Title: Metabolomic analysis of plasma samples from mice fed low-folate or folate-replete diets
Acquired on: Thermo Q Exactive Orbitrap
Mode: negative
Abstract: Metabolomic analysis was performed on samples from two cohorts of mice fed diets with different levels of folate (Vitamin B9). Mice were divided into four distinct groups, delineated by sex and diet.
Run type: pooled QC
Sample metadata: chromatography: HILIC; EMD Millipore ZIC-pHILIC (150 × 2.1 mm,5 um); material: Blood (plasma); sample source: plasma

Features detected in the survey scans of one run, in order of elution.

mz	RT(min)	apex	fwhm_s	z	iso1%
750.715	18.42	3.4e4	11	-	-
383.857	18.42	2.3e4	11	-	-
672.729	18.42	2.0e4	16	-	-
262.957	18.42	1.6e4	15	-	-
472.809	18.44	9.4e4	18	-	-
246.905	18.44	3.9e4	35	-	-
766.690	18.44	2.7e4	12	-	-
485.799	18.44	1.8e4	12	-	-
125.005	18.44	1.8e4	19	-	-
778.696	18.44	1.8e4	7	-	-
578.775	18.46	4.5e4	16	-	-
206.912	18.46	4.1e4	34	-	-
434.815	18.46	2.3e4	25	-	-
450.831	18.46	2.3e4	18	-	-
474.807	18.46	2.0e4	22	-	-
538.781	18.48	5.6e4	19	-	-
200.943	18.48	4.7e4	24	-	-
570.731	18.48	2.7e4	15	-	-
660.722	18.48	2.6e4	13	-	-
594.749	18.48	2.5e4	15	-	-
400.833	18.48	1.7e4	7	-	-
227.932	18.48	1.7e4	16	-	-
293.904	18.48	1.7e4	21	-	-
213.078	18.48	1.5e4	18	-	-
156.952	18.50	8.7e4	30	-	-
118.958	18.50	6.3e4	19	-	-
182.932	18.50	6.2e4	27	-	-
154.916	18.50	3.5e4	16	-	-
352.869	18.50	2.5e4	30	-	-
490.781	18.50	1.9e4	13	-	-
140.940	18.50	1.8e4	29	-	-
105.056	18.50	1.5e4	35	-	-
125.900	18.52	4.7e4	5	-	-
554.756	18.52	4.4e4	15	-	-
368.843	18.52	3.6e4	19	-	-
676.698	18.52	2.0e4	11	-	-
382.819	18.54	1.2e5	18	-	-
236.862	18.54	7.2e4	16	-	-
139.976	18.54	6.9e4	19	-	-
398.793	18.54	4.8e4	13	-	-
504.757	18.54	3.4e4	15	-	-
128.072	18.54	1.8e4	15	-	-
560.759	18.54	1.8e4	23	-	-
205.917	18.54	1.7e4	28	-	-
610.724	18.54	1.6e4	11	-	-
342.827	18.56	1.3e5	18	-	-
448.791	18.56	1.1e5	18	-	-
276.854	18.56	9.8e4	17	-	-
488.783	18.56	6.4e4	18	-	-
464.765	18.56	4.5e4	16	-	-
358.800	18.56	3.0e4	15	-	-
466.805	18.56	2.7e4	24	-	-
384.817	18.56	2.5e4	17	-	-
482.779	18.56	2.4e4	19	-	-
74.968	18.56	2.1e4	19	-	-
480.739	18.56	1.9e4	10	-	-
238.860	18.56	1.7e4	18	-	-
312.876	18.58	3.1e4	30	-	-
344.824	18.58	3.0e4	17	-	-
278.853	18.58	2.2e4	13	-	-
118.051	18.58	1.8e4	87	-	-
572.771	18.58	1.8e4	12	-	-
782.662	18.58	1.6e4	12	-	-
164.072	18.58	1.5e4	10	-	-
235.122	18.60	3.4e4	61	-	-
450.789	18.60	2.5e4	17	-	-
162.948	18.60	1.9e4	16	-	-
222.886	18.62	6.0e4	19	-	-
222.924	18.62	3.0e4	25	-	-
198.906	18.62	2.3e4	18	-	-
304.870	18.62	1.7e4	24	-	-
582.738	18.62	1.7e4	11	-	-
262.878	18.64	4.4e4	25	-	-
114.936	18.64	3.3e4	5	-	-
360.839	18.64	2.1e4	21	-	-
450.817	18.64	1.7e4	48	-	-
544.782	18.66	2.0e4	25	-	-
514.773	18.66	2.0e4	23	-	-
210.114	18.66	1.7e4	29	-	-
278.894	18.66	1.5e4	36	-	-
426.799	18.68	2.0e4	22	-	-
344.854	18.70	3.9e4	34	-	-
170.102	18.70	1.6e4	59	-	-
460.799	18.70	1.5e4	24	-	-
125.900	18.73	5.9e4	38	-	-
262.904	18.73	2.8e4	23	-	-
410.825	18.73	2.8e4	42	-	-
360.828	18.73	2.5e4	17	-	-
114.936	18.77	2.9e4	6	-	-
238.889	18.79	4.4e4	35	-	-
270.894	18.79	2.1e4	51	-	-
492.794	18.79	1.5e4	15	-	-
433.950	18.97	1.9e4	45	-	-
114.936	18.99	3.4e4	18	-	-
234.886	19.05	2.1e4	31	-	-
172.966	19.05	1.8e4	7	-	-
156.909	19.07	1.4e5	48	-	-
160.910	19.07	5.2e4	38	-	-
158.909	19.07	4.5e4	35	-	-
238.901	19.07	1.7e4	42	-	-
157.910	19.11	3.1e4	34	-	-
172.951	19.15	2.5e4	42	-	-
172.966	19.19	2.0e4	7	-	-
483.948	19.19	1.9e4	46	-	-
309.183	19.19	1.6e4	24	-	-
79.957	19.21	1.9e4	68	-	-
172.966	19.27	1.9e4	10	-	-
125.900	19.35	4.3e4	16	-	-
172.966	19.41	2.1e4	13	-	-
139.015	19.41	1.5e4	10	-	-
428.838	19.47	1.5e4	11	-	-
323.875	19.53	1.6e4	19	-	-
362.866	19.55	1.7e4	29	-	-
210.114	19.55	1.5e4	53	-	-
